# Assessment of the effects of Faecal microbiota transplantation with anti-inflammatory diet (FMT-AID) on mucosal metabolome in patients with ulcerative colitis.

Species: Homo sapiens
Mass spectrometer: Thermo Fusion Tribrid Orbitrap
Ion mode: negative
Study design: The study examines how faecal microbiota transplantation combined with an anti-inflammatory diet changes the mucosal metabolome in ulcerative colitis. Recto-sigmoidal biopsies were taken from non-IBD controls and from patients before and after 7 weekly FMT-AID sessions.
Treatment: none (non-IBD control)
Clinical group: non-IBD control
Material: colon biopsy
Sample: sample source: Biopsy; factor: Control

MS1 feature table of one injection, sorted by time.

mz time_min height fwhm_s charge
116.9284 0.11 1.5e6 19 -
89.0243 0.14 1.9e6 14 -
91.0035 0.19 2.3e6 16 -
112.9855 0.19 1.5e6 16 -
91.0036 0.40 2.3e6 14 -
116.9284 0.40 1.4e6 12 -
158.9785 0.45 5.1e6 7 -
402.9178 0.48 8.0e5 5 -
115.9207 0.48 5.8e5 7 -
304.9096 0.48 5.0e5 7 -
148.9497 0.48 4.3e5 7 -
275.9065 0.48 3.4e5 7 -
175.9687 0.48 3.1e5 7 -
272.9595 0.51 6.9e6 5 -
174.9561 0.51 4.1e6 9 1
288.9371 0.51 2.6e6 5 -
274.9572 0.51 1.9e6 5 1
160.9760 0.51 1.5e6 9 -
159.9794 0.51 1.2e6 9 1
130.9836 0.51 1.2e6 9 1
340.9471 0.51 5.7e5 7 1
114.9887 0.51 3.1e5 9 -
178.9778 0.51 3.0e5 10 -
226.9663 0.54 4.0e6 7 1
294.9540 0.54 1.7e6 7 1
378.9161 0.54 1.6e6 5 -
128.9595 0.54 1.2e6 7 -
362.9418 0.54 1.2e6 5 -
310.9288 0.54 1.1e6 5 -
242.9436 0.54 6.3e5 9 -
394.8904 0.57 8.1e5 7 -
112.9855 0.60 1.7e7 5 1
264.9350 0.60 4.5e6 7 -
248.9609 0.60 3.3e6 9 -
348.8967 0.60 3.1e6 5 -
180.9732 0.60 1.9e6 7 -
196.9472 0.60 1.3e6 7 -
222.0500 0.60 6.5e5 7 -
130.9576 0.60 4.5e5 7 -
213.0859 0.60 2.9e5 7 -
128.9596 0.63 5.9e6 5 -
173.1044 0.63 3.4e6 7 1
241.0922 0.63 1.3e6 5 -
257.0662 0.63 7.8e5 5 -
325.0540 0.63 4.0e5 5 -
145.0621 0.66 2.4e7 7 -
225.0618 0.66 2.2e7 7 1
140.0118 0.66 8.4e6 9 -
154.0622 0.66 4.8e6 7 -
325.1258 0.66 4.5e6 5 -
228.0644 0.66 4.4e6 7 1
179.0561 0.66 3.3e6 12 1
168.0431 0.66 1.8e6 7 -
207.9994 0.66 1.3e6 7 -
127.0512 0.66 1.3e6 7 -
311.1101 0.66 1.1e6 5 -
281.0314 0.66 8.0e5 5 -
113.0356 0.66 7.1e5 5 -
124.0073 0.69 3.2e7 7 1
214.0488 0.69 4.7e6 7 1
104.0352 0.69 3.3e6 9 -
302.1015 0.69 2.0e6 7 1
293.0430 0.69 1.2e6 5 -
320.0757 0.69 1.2e6 7 1
323.0784 0.69 1.0e6 7 -
326.1098 0.69 8.7e5 7 -
329.1124 0.69 8.5e5 5 -
309.0473 0.69 6.9e5 7 -
287.0654 0.69 5.1e5 5 -
114.0196 0.69 4.5e5 10 -
242.0801 0.69 3.1e5 7 -
146.0458 0.72 1.4e8 8 1
132.0301 0.72 4.3e7 8 1
128.0352 0.72 1.3e7 7 1
293.0668 0.72 4.6e6 5 -
292.0704 0.72 3.4e6 5 -
337.0740 0.72 2.6e6 5 -
336.0777 0.72 2.4e6 5 -
102.0560 0.72 2.4e6 7 -
380.0847 0.72 1.5e6 5 -
172.0423 0.72 1.4e6 5 -
232.0614 0.72 1.4e6 7 -
174.0884 0.72 1.2e6 7 -
260.0564 0.72 1.2e6 5 -
259.0602 0.72 9.9e5 5 -
115.0036 0.72 8.2e5 8 -
403.1494 0.72 7.5e5 7 -
289.1158 0.72 7.3e5 8 -
214.0335 0.72 7.0e5 7 -
301.0658 0.72 6.4e5 7 -
131.0826 0.72 6.3e5 9 -
147.0425 0.72 3.6e5 8 -
317.0397 0.72 3.5e5 7 -
218.0313 0.75 3.7e7 7 1
219.0276 0.75 3.0e7 7 1
262.0385 0.75 2.6e7 7 -
263.0348 0.75 1.8e7 7 1
217.0350 0.75 1.8e7 7 1
261.0422 0.75 1.6e7 7 -
205.0141 0.75 9.6e6 8 1
